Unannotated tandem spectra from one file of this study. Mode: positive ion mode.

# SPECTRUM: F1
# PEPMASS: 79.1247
m/z (Th)  I
61.0828  6
61.0922  37
62.0890  25
62.0985  100
79.1249  24
$$$$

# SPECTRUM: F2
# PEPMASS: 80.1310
m/z (Th)  I
61.0782  6
62.0887  48
63.0922  100
70.0477  11
$$$$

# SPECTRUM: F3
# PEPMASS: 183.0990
m/z (Th)  I
69.9529  73
78.9593  14
97.9378  16
105.0337  17
111.9701  34
116.9660  100
117.9797  49
129.9343  12
133.9585  17
138.0658  13
155.9733  14
156.9762  44
158.9767  15
178.9567  36
$$$$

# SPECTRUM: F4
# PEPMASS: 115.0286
m/z (Th)  I
70.0650  13
71.0259  38
72.0292  100
98.0084  84
98.0215  13
$$$$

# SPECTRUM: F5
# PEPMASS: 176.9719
m/z (Th)  I
55.9348  12
69.9093  9
69.9448  9
84.9595  5
98.9844  56
114.9718  37
121.0281  5
121.1013  8
128.9510  25
135.9454  14
146.9616  7
149.0237  100
153.9562  8
166.9457  6
$$$$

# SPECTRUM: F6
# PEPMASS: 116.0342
m/z (Th)  I
53.9394  5
69.9334  11
69.9487  13
69.9549  34
70.0652  100
72.0292  46
72.9371  12
74.9377  41
75.0263  7
92.9480  7
93.0365  11
98.0085  23
99.0677  12
116.0321  85
$$$$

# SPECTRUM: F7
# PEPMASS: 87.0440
m/z (Th)  I
56.8172  8
59.7008  8
68.9972  83
70.0651  32
71.6625  18
78.7995  6
87.0439  100
$$$$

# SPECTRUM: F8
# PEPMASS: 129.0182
m/z (Th)  I
68.9971  4
84.0443  100
$$$$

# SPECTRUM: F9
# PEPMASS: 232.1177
m/z (Th)  I
128.0702  13
174.0763  17
193.9296  35
193.9885  11
194.1172  100
194.9402  17
194.9803  10
195.1036  13
195.1379  12
195.9126  11
195.9305  15
196.1688  14
212.9509  15
213.9226  43
$$$$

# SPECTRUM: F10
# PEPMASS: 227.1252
m/z (Th)  I
113.0574  1
136.9040  3
181.9927  3
186.1698  1
193.9870  3
194.1175  4
194.9407  14
195.0873  4
216.9133  1
227.1250  100
$$$$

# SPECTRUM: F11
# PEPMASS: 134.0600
m/z (Th)  I
86.0965  100
106.0652  25
134.0599  17
$$$$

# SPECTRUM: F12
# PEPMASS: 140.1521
m/z (Th)  I
58.0324  10
69.9618  47
74.0967  100
80.9452  24
98.9555  12
101.0686  10
106.9116  10
116.9660  99
116.9730  63
$$$$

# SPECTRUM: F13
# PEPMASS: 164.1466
m/z (Th)  I
55.9346  47
56.9425  40
59.9304  5
71.9293  18
72.9371  100
90.9476  31
$$$$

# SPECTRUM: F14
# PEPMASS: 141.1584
m/z (Th)  I
56.9425  13
69.9603  11
70.0479  100
71.9328  4
87.8771  16
113.9635  39
131.9739  7
$$$$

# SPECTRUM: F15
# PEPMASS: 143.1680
m/z (Th)  I
59.9933  7
69.9488  12
69.9549  11
116.9717  100
117.9790  32
$$$$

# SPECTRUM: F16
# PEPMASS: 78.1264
m/z (Th)  I
55.0520  11
61.2685  10
69.8644  73
69.9484  11
71.7385  21
75.9665  10
78.1263  100
$$$$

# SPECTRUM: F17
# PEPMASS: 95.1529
m/z (Th)  I
60.0749  10
62.0890  100
67.0545  7
69.9830  7
$$$$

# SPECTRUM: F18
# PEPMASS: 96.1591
m/z (Th)  I
52.6009  3
55.9347  41
57.4014  3
62.0889  12
64.1030  5
65.4041  3
65.6225  3
69.4864  31
69.6062  4
71.7385  3
78.1264  59
82.6926  2
96.1593  100
$$$$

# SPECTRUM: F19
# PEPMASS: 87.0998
m/z (Th)  I
57.0576  19
58.0611  9
70.0733  100
87.0997  95
$$$$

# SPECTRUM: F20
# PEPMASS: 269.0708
m/z (Th)  I
62.9324  3
82.9451  1
97.1289  5
128.8345  1
135.0162  14
185.9023  4
269.0713  100
$$$$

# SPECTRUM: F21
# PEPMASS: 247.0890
m/z (Th)  I
113.0345  100
195.0879  9
$$$$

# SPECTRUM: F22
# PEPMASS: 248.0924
m/z (Th)  I
113.0346  100
194.0818  14
194.1169  67
195.1380  7
196.1699  16
199.9270  7
213.9225  8
$$$$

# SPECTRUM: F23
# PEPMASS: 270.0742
m/z (Th)  I
69.0767  52
69.1008  64
135.0158  14
176.9032  3
185.2115  5
194.1174  15
194.9398  4
195.0874  39
195.9116  5
214.0519  3
251.1201  3
270.0751  100
$$$$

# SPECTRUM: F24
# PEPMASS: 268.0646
m/z (Th)  I
58.0076  9
69.9591  23
135.0165  100
144.9584  9
193.9295  10
194.1171  21
195.9122  11
213.9223  14
268.0649  74
$$$$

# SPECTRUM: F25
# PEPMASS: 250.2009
m/z (Th)  I
69.9286  7
98.9843  100
194.1179  10
195.9117  4
$$$$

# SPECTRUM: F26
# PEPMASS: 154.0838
m/z (Th)  I
68.9428  18
69.9509  47
77.0763  17
79.9866  17
109.9588  100
135.9458  30
154.0858  52
$$$$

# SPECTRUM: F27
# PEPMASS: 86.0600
m/z (Th)  I
56.1544  18
62.4072  19
69.1919  19
69.9254  90
71.7075  23
86.0602  100
$$$$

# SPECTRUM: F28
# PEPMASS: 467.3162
m/z (Th)  I
68.9597  5
194.1177  1
467.3168  100
$$$$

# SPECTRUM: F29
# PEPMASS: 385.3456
m/z (Th)  I
67.0254  10
69.9616  90
76.0343  11
107.0484  12
188.9792  11
194.1175  100
195.1041  19
195.1376  24
195.1741  19
385.3444  18
$$$$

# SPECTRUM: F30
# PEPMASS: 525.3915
m/z (Th)  I
69.9141  4
194.1178  3
194.1540  1
195.1037  1
525.3917  100
$$$$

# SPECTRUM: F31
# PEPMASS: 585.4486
m/z (Th)  I
175.0728  1
194.1175  1
529.3873  4
585.4501  100
$$$$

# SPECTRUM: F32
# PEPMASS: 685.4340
m/z (Th)  I
194.1169  1
317.2085  1
685.4352  100
$$$$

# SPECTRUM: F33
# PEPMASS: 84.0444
m/z (Th)  I
56.0499  15
84.0446  100
$$$$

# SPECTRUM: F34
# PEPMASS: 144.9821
m/z (Th)  I
62.9293  34
69.8027  15
69.8213  27
121.9663  100
$$$$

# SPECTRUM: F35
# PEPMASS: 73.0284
m/z (Th)  I
55.0546  92
68.2518  5
69.9508  49
73.0285  100
$$$$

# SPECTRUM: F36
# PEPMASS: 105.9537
m/z (Th)  I
64.9274  100
$$$$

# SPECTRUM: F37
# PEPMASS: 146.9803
m/z (Th)  I
64.9272  17
68.9396  5
106.9046  100
121.0285  13
123.9642  44
124.9679  8
$$$$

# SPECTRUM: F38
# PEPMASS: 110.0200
m/z (Th)  I
53.9014  5
54.0409  5
54.0762  5
55.0546  7
69.8855  100
69.8945  84
70.0540  32
83.8722  5
90.0253  5
97.1305  8
104.8549  4
$$$$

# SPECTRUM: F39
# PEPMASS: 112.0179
m/z (Th)  I
54.0537  11
64.0217  12
64.9762  12
70.0919  100
70.9417  23
71.9298  22
73.9051  11
107.8546  11
$$$$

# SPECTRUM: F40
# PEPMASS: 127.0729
m/z (Th)  I
58.9534  8
77.8985  6
80.9449  13
81.0701  6
85.0513  8
94.9973  6
98.9559  7
111.1116  6
113.8901  6
116.9663  100
127.0732  30
$$$$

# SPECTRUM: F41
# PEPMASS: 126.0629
m/z (Th)  I
70.0379  6
98.0677  32
99.0740  100
108.0633  10
109.0698  8
126.0625  11
$$$$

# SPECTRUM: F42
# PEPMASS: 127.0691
m/z (Th)  I
99.0740  100
127.0687  25
$$$$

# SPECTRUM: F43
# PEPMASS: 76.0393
m/z (Th)  I
50.2203  13
51.2958  16
53.3393  18
66.2117  15
69.9439  100
69.9552  90
76.0395  59
$$$$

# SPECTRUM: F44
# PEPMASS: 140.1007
m/z (Th)  I
60.0758  7
70.0193  52
80.9450  23
93.0668  52
94.0728  100
95.0793  25
98.9551  9
111.9677  8
116.9651  44
116.9719  58
121.0622  7
122.0675  18
140.1004  49
$$$$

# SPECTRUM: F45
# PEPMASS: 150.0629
m/z (Th)  I
80.9450  7
94.0730  24
116.9660  8
122.0678  100
123.0739  12
139.9819  4
150.0627  22
$$$$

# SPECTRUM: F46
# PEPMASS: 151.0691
m/z (Th)  I
95.0795  30
107.0792  6
123.0741  100
151.0684  17
$$$$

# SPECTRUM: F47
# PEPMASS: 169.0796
m/z (Th)  I
95.0763  4
99.0742  24
100.0774  37
122.0657  6
123.0711  24
124.0774  10
127.0689  39
128.0723  100
151.0662  11
152.0723  5
$$$$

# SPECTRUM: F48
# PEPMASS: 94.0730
m/z (Th)  I
67.0512  17
68.0576  5
78.0017  2
83.9322  1
89.9067  2
94.0731  100
$$$$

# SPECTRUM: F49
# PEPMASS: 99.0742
m/z (Th)  I
57.9350  82
69.8787  20
80.9450  40
99.0740  100
$$$$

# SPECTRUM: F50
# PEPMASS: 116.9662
m/z (Th)  I
55.9347  43
58.0654  100
59.0733  98
71.9296  23
72.9373  80
89.9401  6
90.9478  43
97.0076  11
100.1116  4
107.9505  6
$$$$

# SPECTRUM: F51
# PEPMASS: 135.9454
m/z (Th)  I
55.9350  6
69.9282  4
91.0543  100
109.0105  15
119.0493  34
$$$$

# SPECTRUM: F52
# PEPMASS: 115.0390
m/z (Th)  I
55.0546  5
55.9347  50
69.8836  21
69.9300  5
71.0260  100
87.0437  4
97.0048  69
97.1298  6
$$$$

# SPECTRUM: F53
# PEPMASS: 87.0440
m/z (Th)  I
64.8948  3
69.0337  3
70.0653  2
87.0440  100
$$$$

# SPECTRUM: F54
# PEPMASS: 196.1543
m/z (Th)  I
55.9347  100
116.9659  11
123.8760  4
168.9969  29
169.9324  82
183.9116  29
185.9267  12
190.9242  9
194.1174  41
196.1532  30
$$$$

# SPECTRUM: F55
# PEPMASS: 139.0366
m/z (Th)  I
69.9251  45
70.9775  28
80.9449  32
98.9842  28
115.9701  10
116.9650  100
116.9721  73
121.0279  93
$$$$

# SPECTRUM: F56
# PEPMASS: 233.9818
m/z (Th)  I
55.9346  100
69.9062  84
84.1115  15
94.0443  13
118.9427  18
133.9660  15
136.9527  16
143.9864  33
171.9811  80
189.9927  17
194.1183  39
195.0870  75
196.1529  29
232.1735  14
$$$$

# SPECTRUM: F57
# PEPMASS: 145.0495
m/z (Th)  I
55.9346  100
56.9425  10
69.9470  5
69.9543  4
70.0508  4
72.9372  37
74.9526  18
90.9476  65
108.9580  4
118.9423  15
118.9672  13
119.9749  4
121.9652  4
136.9534  22
$$$$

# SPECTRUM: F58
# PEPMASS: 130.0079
m/z (Th)  I
70.0930  9
78.9972  51
84.9598  7
88.9527  20
97.0078  100
120.0240  31
$$$$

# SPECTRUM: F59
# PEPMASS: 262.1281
m/z (Th)  I
69.9500  14
85.0283  22
180.8878  12
193.9880  5
194.1170  100
194.9408  29
196.0959  10
208.8827  13
226.8939  30
262.1275  13
$$$$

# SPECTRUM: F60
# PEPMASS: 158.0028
m/z (Th)  I
55.9348  4
63.0025  7
78.9972  31
97.0078  29
106.9921  76
114.9717  5
125.0028  100
128.9509  5
$$$$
